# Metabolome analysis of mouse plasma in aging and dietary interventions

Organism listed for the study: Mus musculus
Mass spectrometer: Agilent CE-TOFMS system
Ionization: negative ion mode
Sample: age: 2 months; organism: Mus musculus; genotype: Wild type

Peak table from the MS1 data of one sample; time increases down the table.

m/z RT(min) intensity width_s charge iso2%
119.735 2.56 1.1e4 5 - -
120.404 2.56 4.5e3 8 - -
118.960 2.56 1.8e3 5 - -
118.364 2.58 1.9e3 9 - -
60.149 2.59 7.4e3 7 - -
152.065 2.59 2.5e3 34 - -
92.635 2.59 1.5e3 5 - -
119.652 2.60 1.2e4 6 - -
89.994 2.60 4.7e3 5 - -
119.531 2.62 1.6e4 5 - -
59.984 2.63 1.4e4 4 - -
59.708 2.63 1.2e4 5 - -
61.137 2.63 2.5e3 5 - -
118.491 2.63 1.8e3 5 - -
121.536 2.65 1.6e3 5 - -
120.175 2.66 7.6e3 17 - -
58.715 2.66 4.1e3 6 - -
682.022 2.66 1.6e3 4 - -
60.167 2.67 6.7e3 23 - -
120.775 2.67 2.8e3 6 - -
59.622 2.68 1.6e4 7 - -
60.529 2.68 3.9e3 3 - -
120.973 2.68 2.5e3 5 - -
61.219 2.68 2.4e3 5 - -
92.164 2.69 5.3e3 5 - -
58.795 2.69 4.4e3 5 - -
92.371 2.69 2.8e3 8 - -
58.920 2.70 4.3e3 6 - -
121.716 2.70 1.5e3 6 - -
118.858 2.70 1.5e3 4 - -
152.061 2.71 2.4e3 7 - -
61.446 2.72 1.8e3 9 - -
60.208 2.73 6.2e3 9 - -
118.605 2.73 1.8e3 6 - -
144.992 2.75 3.1e3 32 - -
92.215 2.76 4.2e3 9 - -
118.244 2.76 2.0e3 7 - -
61.693 2.76 1.6e3 5 - -
60.122 2.77 8.6e3 9 - -
61.164 2.77 2.5e3 5 - -
118.504 2.77 1.9e3 3 - -
394.979 2.77 1.5e3 23 - -
118.440 2.78 1.9e3 9 - -
60.497 2.79 4.1e3 5 - -
194.985 2.79 3.4e3 13 - -
61.373 2.79 1.9e3 5 - -
118.960 2.79 1.8e3 15 - -
60.149 2.80 6.9e3 7 - -
86.003 2.80 1.6e3 34 - -
58.844 2.81 4.1e3 5 - -
60.765 2.81 2.9e3 10 - -
92.438 2.81 2.4e3 3 - -
118.029 2.81 1.8e3 7 - -
120.384 2.85 4.7e3 5 - -
122.042 2.85 3.1e3 6 - -
118.750 2.86 1.6e3 5 - -
121.703 2.86 1.5e3 5 - -
60.692 2.87 3.1e3 4 - -
118.935 2.87 1.8e3 20 - -
120.819 2.88 2.8e3 12 - -
118.326 2.88 2.0e3 5 - -
118.668 2.88 1.8e3 7 - -
60.186 2.89 6.7e3 61 - -
150.049 2.89 2.0e3 27 - -
121.555 2.89 1.8e3 4 - -
59.984 2.90 1.5e4 11 - -
120.455 2.90 4.0e3 7 - -
60.113 2.91 8.2e3 3 - -
120.174 2.91 7.5e3 3 - -
144.997 2.91 2.9e3 24 - -
61.232 2.91 2.2e3 10 - -
92.561 2.91 1.7e3 6 - -
119.811 2.92 8.9e3 3 - -
121.241 2.92 2.3e3 4 - -
61.319 2.92 2.2e3 8 - -
61.629 2.92 1.6e3 5 - -
96.971 2.94 1.7e3 13 - -
59.820 2.95 9.6e3 5 - -
120.346 2.95 5.1e3 8 - -
144.992 2.95 2.9e3 5 - -
121.485 2.95 1.7e3 5 - -
61.702 2.95 1.5e3 7 - -
92.215 2.96 4.2e3 10 - -
59.744 2.97 1.1e4 9 - -
118.225 2.98 2.2e3 7 - -
58.938 3.01 4.7e3 5 - -
106.019 3.01 1.9e3 15 - -
72.991 3.01 1.7e3 4 - -
59.980 3.04 1.5e4 9 - -
60.167 3.04 6.6e3 7 - -
121.331 3.04 1.9e3 7 - -
61.114 3.06 2.8e3 11 - -
58.943 3.07 4.4e3 5 - -
120.296 3.08 5.2e3 8 - -
59.888 3.09 8.1e3 5 - -
123.991 3.09 1.9e3 9 - -
121.144 3.10 2.8e3 3 - -
121.600 3.10 1.7e3 5 - -
72.994 3.10 1.6e3 122 - -
118.846 3.12 1.7e3 6 - -
59.984 3.14 1.5e4 4 - -
92.405 3.14 2.2e3 5 - -
150.049 3.15 2.2e3 17 - -
682.023 3.15 1.7e3 64 - -
61.734 3.15 1.5e3 3 - -
118.491 3.16 1.9e3 8 - -
60.090 3.17 9.9e3 5 - -
60.113 3.17 8.3e3 5 - -
61.250 3.17 2.2e3 5 - -
61.364 3.17 2.1e3 3 - -
121.446 3.17 1.9e3 7 - -
118.966 3.17 1.8e3 4 - -
144.992 3.19 3.1e3 11 - -
121.306 3.19 2.1e3 7 - -
86.003 3.20 1.5e3 72 - -
61.300 3.21 2.0e3 7 - -
58.643 3.22 3.7e3 7 - -
118.301 3.24 2.3e3 7 - -
118.509 3.24 2.0e3 9 - -
121.626 3.24 1.7e3 7 - -
121.402 3.25 1.9e3 7 - -
120.359 3.26 4.7e3 5 - -
152.061 3.26 2.4e3 13 - -
91.036 3.26 2.1e3 8 - -
137.049 3.26 1.9e3 10 - -
155.005 3.26 1.8e3 14 - -
120.448 3.27 4.5e3 5 - -
60.474 3.28 4.0e3 5 - -
121.229 3.28 2.2e3 5 - -
60.719 3.29 3.1e3 11 - -
294.982 3.29 2.4e3 49 - -
120.423 3.30 4.2e3 5 - -
58.746 3.30 3.9e3 6 - -
92.477 3.30 2.0e3 11 - -
118.478 3.30 1.8e3 7 - -
137.045 3.31 1.8e3 7 - -
62.040 3.32 2.3e3 5 - -
61.364 3.32 2.0e3 6 - -
118.770 3.32 1.6e3 4 - -
96.975 3.32 1.5e3 36 - -
150.045 3.34 1.9e3 12 - -
60.950 3.35 2.4e3 5 - -
61.474 3.35 1.7e3 9 - -
61.218 3.36 2.5e3 7 - -
60.090 3.37 9.6e3 5 - -
60.131 3.37 8.6e3 19 - -
58.732 3.37 4.1e3 5 - -
60.646 3.37 3.5e3 6 - -
144.997 3.37 2.6e3 11 - -
59.924 3.38 7.7e3 4 - -
92.134 3.39 1.1e4 18 - -
92.164 3.39 5.3e3 9 - -
121.657 3.40 1.6e3 5 - -
194.985 3.41 3.4e3 41 - -
137.049 3.41 2.0e3 3 - -
58.938 3.43 4.4e3 7 - -
152.065 3.43 2.2e3 8 - -
118.263 3.43 2.0e3 7 - -
59.861 3.44 8.4e3 4 - -
58.617 3.44 3.6e3 7 - -
123.991 3.44 2.2e3 18 - -
61.091 3.45 3.4e3 37 - -
119.779 3.46 9.5e3 4 - -
59.951 3.46 7.3e3 11 - -
60.303 3.46 5.3e3 11 - -
120.538 3.46 3.7e3 8 - -
58.581 3.46 3.1e3 4 - -
60.946 3.46 2.5e3 6 - -
121.510 3.46 1.7e3 4 - -
61.588 3.46 1.6e3 4 - -
59.744 3.47 1.1e4 4 - -
120.960 3.47 2.4e3 4 - -
61.291 3.47 2.2e3 9 - -
94.988 3.47 1.5e3 7 - -
118.719 3.48 1.6e3 8 - -
150.049 3.49 2.0e3 30 - -
92.640 3.49 1.5e3 7 - -
60.728 3.50 3.0e3 9 - -
61.310 3.50 2.1e3 5 - -
118.124 3.51 1.8e3 6 - -
96.971 3.51 1.6e3 18 - -
58.670 3.53 4.0e3 6 - -
60.783 3.53 2.9e3 7 - -
106.022 3.53 2.2e3 44 - -
137.040 3.53 1.9e3 5 - -
150.045 3.54 1.9e3 11 - -
121.697 3.54 1.5e3 6 - -
118.966 3.56 1.6e3 5 - -
59.982 3.57 1.5e4 54 - -
121.613 3.57 1.5e3 5 - -
60.186 3.58 6.4e3 10 - -
58.599 3.59 3.6e3 7 - -
118.257 3.59 2.0e3 6 - -
60.258 3.60 5.9e3 6 - -
120.244 3.60 5.6e3 6 - -
120.487 3.60 4.1e3 7 - -
61.255 3.60 2.2e3 3 - -
106.019 3.60 2.1e3 5 - -
118.897 3.60 1.6e3 5 - -
60.837 3.63 3.0e3 5 - -
60.167 3.64 7.0e3 29 - -
120.212 3.64 6.0e3 7 - -
58.969 3.64 4.4e3 9 - -
118.808 3.65 1.7e3 7 - -
92.134 3.66 1.1e4 10 - -
92.215 3.66 4.3e3 15 - -
120.442 3.66 4.3e3 7 - -
194.985 3.66 3.3e3 264 - -
61.091 3.66 3.2e3 5 - -
92.505 3.66 2.0e3 7 - -
58.582 3.67 3.3e3 9 - -
137.045 3.67 2.0e3 17 - -
118.782 3.67 1.6e3 4 - -
61.739 3.67 1.5e3 10 - -
294.976 3.68 2.1e3 4 - -
61.237 3.69 2.3e3 7 - -
91.036 3.69 2.3e3 20 - -
152.065 3.69 2.2e3 5 - -
121.638 3.69 1.6e3 7 - -
144.992 3.70 2.9e3 20 - -
118.579 3.70 1.9e3 8 - -
118.668 3.71 1.7e3 5 - -
60.298 3.73 5.2e3 4 - -
60.846 3.73 2.7e3 5 - -
118.364 3.73 2.0e3 4 - -
60.669 3.74 3.3e3 8 - -
152.061 3.74 2.2e3 5 - -
118.871 3.74 1.6e3 5 - -
59.717 3.77 1.2e4 7 - -
60.583 3.77 3.6e3 5 - -
60.928 3.77 2.4e3 4 - -
118.415 3.77 2.1e3 7 - -
60.370 3.78 4.8e3 7 - -
61.246 3.78 2.4e3 12 - -
60.447 3.79 4.2e3 7 - -
60.719 3.79 3.0e3 5 - -
155.001 3.79 1.7e3 62 - -
60.737 3.80 3.1e3 5 - -
58.520 3.80 2.7e3 7 - -
118.010 3.80 1.8e3 8 - -
73.029 3.81 1.5e3 110 - -
60.113 3.83 8.4e3 7 - -
58.688 3.83 4.1e3 13 - -
59.892 3.84 8.4e3 5 - -
120.551 3.84 3.6e3 6 - -
60.905 3.84 2.6e3 4 - -
121.748 3.84 1.5e3 8 - -
60.520 3.85 3.8e3 6 - -
118.219 3.85 2.1e3 8 - -
118.048 3.85 1.7e3 5 - -
61.757 3.85 1.5e3 7 - -
123.991 3.86 2.0e3 25 - -
60.167 3.87 6.8e3 11 - -
120.768 3.87 2.9e3 6 - -
118.592 3.87 1.8e3 5 - -
61.282 3.88 2.2e3 5 - -
118.313 3.88 2.0e3 5 - -
61.895 3.88 1.5e3 11 - -
120.175 3.89 7.4e3 4 - -
103.006 3.90 2.3e3 169 - -
58.509 3.90 2.1e3 5 - -
118.175 3.90 2.0e3 9 - -
61.730 3.90 1.5e3 7 - -
118.427 3.92 1.9e3 6 - -
92.606 3.92 1.6e3 5 - -
60.131 3.93 8.6e3 5 - -
152.061 3.93 2.1e3 7 - -
118.820 3.93 1.6e3 7 - -
59.784 3.94 1.1e4 7 - -
60.466 3.94 4.1e3 5 - -
61.456 3.94 1.8e3 9 - -
682.021 3.94 1.7e3 31 - -
121.561 3.96 1.6e3 4 - -
152.065 3.97 2.1e3 5 - -
92.517 3.97 1.8e3 4 - -
96.975 3.97 1.5e3 9 - -
58.822 3.99 4.1e3 4 - -
294.977 3.99 2.3e3 15 - -
118.935 3.99 1.7e3 9 - -
394.979 3.99 1.5e3 64 - -
118.605 4.00 1.8e3 7 - -
119.531 4.03 1.6e4 10 - -
91.037 4.03 2.6e3 13 - -
118.048 4.03 1.9e3 5 - -
61.593 4.03 1.7e3 4 - -
118.960 4.04 1.6e3 9 - -
60.114 4.05 8.3e3 5 - -
118.339 4.05 2.1e3 5 - -
61.264 4.06 2.2e3 5 - -
121.255 4.06 2.2e3 3 - -
92.561 4.06 1.6e3 5 - -
59.640 4.08 1.4e4 8 - -
92.144 4.08 1.1e4 9 - -
92.215 4.08 4.4e3 23 - -
92.528 4.08 1.8e3 5 - -
144.992 4.09 3.1e3 41 - -
59.951 4.10 7.4e3 6 - -
120.321 4.12 5.3e3 5 - -
60.873 4.12 2.6e3 9 - -
121.639 4.12 1.6e3 9 - -
60.090 4.13 1.0e4 5 - -
61.602 4.14 1.7e3 7 - -
106.019 4.16 1.8e3 5 - -
60.131 4.17 8.5e3 5 - -
121.209 4.18 2.3e3 6 - -
119.938 4.19 7.3e3 5 - -
137.049 4.19 2.0e3 5 - -
121.421 4.19 1.8e3 5 - -
89.994 4.22 4.7e3 5 - -
60.764 4.22 2.9e3 6 - -
118.250 4.22 2.1e3 4 - -
150.045 4.22 1.7e3 13 - -
118.770 4.22 1.7e3 5 - -
96.971 4.22 1.5e3 7 - -
59.640 4.23 1.4e4 8 - -
60.186 4.24 6.6e3 35 - -
121.337 4.24 2.0e3 5 - -
61.766 4.25 1.5e3 7 - -
61.629 4.25 1.5e3 4 - -
58.973 4.27 4.4e3 5 - -
120.666 4.27 3.2e3 6 - -
60.746 4.27 3.1e3 6 - -
120.806 4.27 2.9e3 6 - -
119.531 4.28 1.6e4 13 - -
59.654 4.28 1.4e4 8 - -
118.137 4.28 1.9e3 7 - -
152.061 4.29 2.0e3 4 - -
122.037 4.30 3.0e3 6 - -
59.980 4.32 1.5e4 13 - -
58.570 4.32 3.0e3 3 - -
58.902 4.33 4.0e3 4 - -
61.246 4.34 2.2e3 5 - -
118.055 4.34 1.8e3 5 - -
120.174 4.35 7.3e3 5 - -
118.922 4.36 1.7e3 5 - -
60.122 4.37 8.6e3 11 - -
119.875 4.37 7.6e3 6 - -
60.208 4.37 6.0e3 5 - -
118.263 4.37 2.0e3 7 - -
120.346 4.38 4.9e3 9 - -
155.001 4.38 1.7e3 31 - -
121.472 4.38 1.7e3 4 - -
119.836 4.39 8.5e3 7 - -
150.050 4.39 1.9e3 13 - -
120.244 4.40 5.6e3 7 - -
144.997 4.40 2.9e3 5 - -
152.065 4.40 2.4e3 17 - -
121.767 4.40 1.5e3 5 - -
92.220 4.42 4.1e3 6 - -
106.019 4.42 2.0e3 7 - -
94.993 4.42 1.5e3 7 - -
92.427 4.43 2.5e3 11 - -
106.022 4.43 1.8e3 14 - -
118.662 4.43 1.6e3 5 - -
60.090 4.44 1.0e4 7 - -
60.168 4.44 6.7e3 14 - -
92.315 4.44 2.9e3 6 - -
294.982 4.44 2.2e3 12 - -
137.045 4.45 2.1e3 28 - -
123.991 4.45 1.9e3 15 - -
59.906 4.46 7.8e3 4 - -
60.479 4.46 4.1e3 7 - -
118.725 4.46 1.7e3 6 - -
121.639 4.46 1.6e3 9 - -
60.896 4.47 2.5e3 6 - -
121.286 4.48 2.0e3 7 - -
92.148 4.49 1.0e4 5 - -
61.319 4.49 2.0e3 6 - -
118.446 4.49 1.9e3 6 - -
682.020 4.49 1.6e3 9 - -
60.647 4.51 3.5e3 5 - -
92.618 4.51 1.6e3 7 - -
86.004 4.51 1.5e3 15 - -
58.564 4.52 3.6e3 5 - -
60.204 4.53 6.2e3 10 - -
58.804 4.54 4.1e3 4 - -
120.979 4.54 2.4e3 5 - -
118.263 4.54 2.0e3 5 - -
91.036 4.54 1.7e3 13 - -
121.613 4.54 1.5e3 11 - -
150.050 4.58 2.0e3 13 - -
61.337 4.58 2.0e3 10 - -
118.288 4.58 1.9e3 8 - -
58.724 4.59 4.0e3 6 - -
137.049 4.59 2.0e3 5 - -
59.888 4.61 7.9e3 5 - -
122.038 4.61 2.7e3 5 - -
106.019 4.61 1.8e3 5 - -
89.998 4.62 4.9e3 122 - -
123.991 4.62 2.2e3 19 - -
119.608 4.63 1.4e4 7 - -
120.244 4.63 5.8e3 10 - -
58.893 4.63 3.9e3 5 - -
92.315 4.63 3.2e3 12 - -
96.971 4.63 1.6e3 11 - -
118.789 4.63 1.6e3 5 - -
144.997 4.64 2.7e3 6 - -
121.216 4.64 2.4e3 7 - -
118.137 4.64 1.9e3 5 - -
120.192 4.65 7.5e3 7 - -
